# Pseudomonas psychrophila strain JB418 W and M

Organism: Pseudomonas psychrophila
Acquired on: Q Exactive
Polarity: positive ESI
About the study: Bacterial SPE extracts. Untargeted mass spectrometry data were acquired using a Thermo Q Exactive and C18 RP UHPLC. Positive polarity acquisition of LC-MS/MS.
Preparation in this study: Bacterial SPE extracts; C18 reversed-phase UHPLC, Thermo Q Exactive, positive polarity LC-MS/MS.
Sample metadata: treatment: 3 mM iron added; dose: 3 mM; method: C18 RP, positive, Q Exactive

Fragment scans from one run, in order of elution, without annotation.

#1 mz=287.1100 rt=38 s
287.110 100
195.062 16
184.994 6
145.086 7
115.037 7
91.869 8
70.065 10

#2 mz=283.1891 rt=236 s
283.188 100
278.822 4
265.180 12
247.169 4
137.059 3
120.880 3
109.101 4
109.065 5
93.070 4
91.868 5
89.060 3
83.049 4
81.070 4
67.055 3

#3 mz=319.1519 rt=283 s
319.152 100
301.216 20
233.181 6
128.042 5
84.087 5
74.892 5
70.906 5

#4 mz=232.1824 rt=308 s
232.183 49
218.163 6
217.180 6
217.159 100
196.819 4
189.127 5
142.815 3
117.144 3
113.858 4
63.019 3

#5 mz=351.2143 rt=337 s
351.215 100
293.136 9
121.039 9
115.070 7

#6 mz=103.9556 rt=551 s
75.100 4
62.930 100
58.066 3

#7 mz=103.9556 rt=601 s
95.049 6
62.929 100
58.066 4
55.898 3

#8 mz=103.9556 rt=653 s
70.951 3
62.930 100

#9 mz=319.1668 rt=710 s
319.167 100
272.024 6
219.138 9
64.978 7
